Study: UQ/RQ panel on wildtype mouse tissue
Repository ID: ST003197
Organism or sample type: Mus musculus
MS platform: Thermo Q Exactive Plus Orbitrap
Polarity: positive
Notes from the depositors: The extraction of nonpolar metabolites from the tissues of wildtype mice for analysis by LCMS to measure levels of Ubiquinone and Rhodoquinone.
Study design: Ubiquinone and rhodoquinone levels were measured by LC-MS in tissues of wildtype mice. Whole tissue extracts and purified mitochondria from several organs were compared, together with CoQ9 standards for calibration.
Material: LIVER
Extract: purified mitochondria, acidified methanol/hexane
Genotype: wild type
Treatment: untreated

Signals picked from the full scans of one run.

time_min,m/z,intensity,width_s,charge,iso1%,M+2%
5.05,732.675,4.0e4,4,1,58,-
5.05,636.639,2.7e4,3,-,-,-
5.05,798.485,2.5e4,6,-,-,-
5.05,836.742,1.8e4,4,-,-,-
5.06,600.471,4.1e4,309,1,39,-
5.06,835.586,2.5e4,6,1,64,-
5.06,818.610,2.0e4,3,-,-,-
5.06,777.583,1.7e4,10,-,-,-
5.07,943.728,5.5e4,16,-,-,-
5.07,969.746,4.2e4,14,-,-,-
5.07,871.735,3.8e4,20,-,-,-
5.07,916.693,3.7e4,6,-,-,-
5.07,810.558,2.9e4,46,-,-,-
5.07,835.571,2.5e4,6,-,-,-
5.07,735.712,2.2e4,3,-,-,-
5.07,790.731,2.2e4,6,-,-,-
5.07,901.696,2.2e4,19,-,-,-
5.07,817.662,2.1e4,6,-,-,-
5.07,864.769,2.1e4,11,-,-,-
5.07,850.761,1.8e4,5,-,-,-
5.07,974.704,1.8e4,6,-,-,-
5.07,972.756,1.7e4,13,-,-,-
5.08,814.677,4.4e4,4,1,80,-
5.08,871.723,3.9e4,9,-,-,-
5.08,725.539,2.7e4,7,-,-,-
5.08,860.676,2.7e4,2,-,-,-
5.08,908.679,2.5e4,9,-,-,-
5.08,714.515,2.3e4,7,-,-,-
5.08,746.574,2.2e4,2,-,-,-
5.08,987.755,2.2e4,4,-,-,-
5.08,834.599,2.1e4,7,-,-,-
5.08,769.671,2.0e4,6,-,-,-
5.08,659.510,1.9e4,89,-,-,-
5.08,605.407,1.9e4,7,-,-,-
5.08,844.721,1.8e4,6,1,67,-
5.09,715.508,4.1e4,6,-,-,-
5.09,870.712,3.8e4,2,-,-,-
5.09,688.514,2.7e4,9,-,-,-
5.09,857.677,2.4e4,8,-,-,-
5.09,821.724,2.2e4,6,-,-,-
5.09,667.671,2.1e4,4,-,-,-
5.09,724.537,2.0e4,4,-,-,-
5.10,916.705,5.0e4,4,-,-,-
5.10,945.708,4.9e4,6,1,63,50
5.10,773.455,4.1e4,6,-,-,-
5.10,660.580,3.6e4,4,-,-,-
5.10,913.214,2.4e4,6,-,-,-
5.10,994.766,2.4e4,3,-,-,-
5.10,776.586,1.8e4,5,-,-,-
5.10,756.541,1.7e4,8,-,-,-
5.10,713.441,1.7e4,13,-,-,-
5.11,913.731,5.5e4,15,-,-,-
5.11,792.682,5.4e4,4,-,-,-
5.11,891.686,5.0e4,19,-,-,-
5.11,918.696,4.7e4,11,-,-,-
5.11,939.744,4.5e4,10,-,-,-
5.11,889.668,3.5e4,25,-,-,-
5.11,892.677,3.1e4,7,-,-,-
5.11,924.757,3.0e4,19,-,-,-
5.11,614.487,2.9e4,124,-,-,-
5.11,872.740,2.8e4,5,1,50,-
5.11,642.511,2.6e4,15,-,-,-
5.11,705.523,1.8e4,4,-,-,-
5.11,837.635,1.8e4,3,-,-,-
5.11,647.616,1.7e4,5,-,-,-
5.12,928.738,4.2e4,9,-,-,-
5.12,812.656,3.1e4,3,-,-,-
5.12,879.762,2.6e4,8,-,-,-
5.12,635.561,2.6e4,4,-,-,-
5.12,843.702,2.2e4,7,-,-,-
5.12,959.726,2.0e4,12,-,-,-
5.12,956.764,2.0e4,12,-,-,-
5.13,937.738,5.2e4,17,-,-,-
5.13,915.701,5.1e4,26,-,-,-
5.13,765.517,5.0e4,4,-,-,-
5.13,616.468,4.7e4,17,1,49,-
5.13,885.710,4.6e4,34,-,-,-
5.13,688.521,3.3e4,17,-,-,-
5.13,858.706,2.7e4,20,-,-,-
5.13,930.749,2.6e4,7,-,-,-
5.13,842.700,2.4e4,27,-,-,-
5.13,957.747,2.1e4,10,-,-,-
5.13,754.672,2.0e4,15,-,-,-
5.13,859.723,1.9e4,4,-,-,-
5.13,817.468,1.7e4,12,1,71,-
5.14,668.658,5.3e4,2,1,39,-
5.14,688.643,4.2e4,4,1,67,-
5.14,853.741,3.7e4,10,-,-,-
5.14,703.410,3.6e4,18,-,-,-
5.14,899.748,3.5e4,15,-,-,-
5.14,862.771,3.1e4,17,-,-,-
5.14,767.528,3.0e4,14,-,-,-
5.14,750.708,2.8e4,6,-,-,-
5.14,806.714,2.7e4,3,-,-,-
5.14,880.779,2.4e4,11,-,-,-
5.14,822.746,2.3e4,23,-,-,-
5.14,900.769,2.3e4,6,-,-,-
5.14,776.478,2.2e4,5,-,-,-
5.14,890.784,2.1e4,4,-,-,-
5.14,764.719,2.1e4,7,-,-,-
5.14,699.400,1.9e4,12,-,-,-
5.14,708.665,1.7e4,5,-,-,-
5.15,980.279,5.5e4,26,-,-,-
5.15,641.589,2.6e4,9,-,-,-
5.15,906.805,2.4e4,4,-,-,-
5.15,734.713,2.0e4,7,-,-,-
5.15,984.274,1.9e4,25,-,-,-
5.15,783.578,1.9e4,7,-,-,-
5.15,792.561,1.7e4,10,-,-,-
5.16,710.512,2.7e4,46,-,-,-
5.16,748.702,2.3e4,10,1,58,-
5.16,666.640,1.9e4,10,-,-,-
5.17,914.779,4.1e4,6,-,-,-
5.17,825.680,3.0e4,12,-,-,-
5.17,750.729,2.6e4,8,-,-,-
5.17,746.687,2.5e4,6,1,52,-
5.17,874.791,2.0e4,15,-,-,-
5.17,975.730,1.9e4,10,-,-,-
5.17,736.694,1.8e4,12,-,-,-
5.18,913.748,4.2e4,8,-,-,-
5.18,800.517,2.6e4,5,-,-,-
5.18,699.614,1.8e4,11,-,-,-
5.18,814.660,1.7e4,3,-,-,-
5.19,854.734,1.9e4,6,-,-,-
5.19,684.641,1.9e4,5,-,-,-
5.21,645.623,3.7e4,6,1,55,-
5.21,806.738,2.6e4,9,-,-,-
5.21,795.706,2.6e4,6,-,-,-
5.21,744.557,2.4e4,11,-,-,-
5.21,808.718,2.3e4,14,1,63,-
5.21,713.652,2.3e4,4,-,-,-
5.21,751.526,2.2e4,10,-,-,-
5.21,932.808,2.1e4,14,-,-,-
5.21,839.713,1.9e4,7,-,-,-
5.22,981.280,5.1e4,27,1,95,58
5.22,799.642,4.0e4,4,1,68,-
5.22,890.717,3.5e4,2,-,-,-
5.22,813.713,2.5e4,10,-,-,-
5.22,755.684,2.5e4,10,-,-,-
5.22,832.587,2.0e4,15,-,-,-
5.22,778.744,1.9e4,9,-,-,-
5.23,838.726,2.1e4,8,-,-,-
5.23,789.618,2.0e4,10,-,-,-
5.24,906.790,3.6e4,12,-,-,-
5.24,768.680,3.6e4,7,-,-,-
5.24,773.630,3.2e4,6,-,-,-
5.24,769.687,2.9e4,14,-,-,-
5.24,770.557,2.9e4,27,-,-,-
5.24,796.535,2.0e4,7,-,-,-
5.25,971.767,4.7e4,9,1,53,-
5.25,964.666,4.4e4,2,1,80,-
5.25,975.716,3.7e4,9,-,-,-
5.25,812.705,2.7e4,6,-,-,-
5.25,860.749,2.1e4,8,-,-,-
5.25,843.691,2.1e4,4,-,-,-
5.25,842.716,1.9e4,5,-,-,-
5.26,649.642,4.0e4,5,-,-,-
5.26,600.614,3.8e4,14,1,31,-
5.26,716.553,3.1e4,110,-,-,-
5.26,925.752,2.8e4,15,-,-,-
5.26,713.645,2.8e4,4,1,45,-
5.26,884.716,2.6e4,7,-,-,-
5.26,848.785,2.4e4,19,-,-,-
5.26,738.532,2.3e4,16,-,-,-
5.26,739.544,2.2e4,6,-,-,-
5.26,740.547,2.1e4,6,-,-,-
5.26,853.752,1.8e4,5,-,-,-
5.27,883.696,3.7e4,6,-,-,-
5.27,678.676,3.6e4,11,1,44,-
5.27,716.548,3.1e4,6,1,53,41
5.27,732.542,2.8e4,6,-,-,-
5.27,872.760,2.5e4,14,-,-,-
5.27,950.685,2.3e4,6,-,-,-
5.27,656.619,2.2e4,2,-,-,-
5.27,769.542,2.0e4,7,-,-,-
5.27,999.774,1.7e4,4,-,-,-
5.28,655.603,5.0e4,6,-,-,-
5.28,633.634,3.6e4,7,-,-,-
5.28,910.726,3.5e4,4,-,-,-
5.28,696.654,3.1e4,20,-,-,-
5.28,882.726,3.0e4,7,-,-,-
5.28,634.626,2.3e4,4,-,-,-
5.28,954.776,2.3e4,4,1,67,-
5.28,834.581,2.2e4,10,-,-,-
5.31,814.681,2.7e4,9,-,-,-
5.31,844.702,1.8e4,4,-,-,-
5.32,792.561,2.2e4,8,-,-,-
5.32,673.522,2.0e4,34,-,-,-
5.32,720.692,2.0e4,10,1,45,-
5.32,991.705,1.9e4,4,-,-,-
5.32,753.514,1.9e4,10,-,-,-
5.33,898.745,3.6e4,12,-,-,-
5.33,941.709,3.4e4,8,-,-,-
5.33,748.710,2.1e4,15,1,56,-
5.34,730.565,3.3e4,14,-,-,-
5.34,680.659,3.1e4,11,-,-,-
5.34,864.786,3.0e4,8,-,-,-
5.34,649.634,2.9e4,5,-,-,-
5.34,810.567,2.6e4,9,-,-,-
5.34,840.706,2.1e4,9,-,-,-
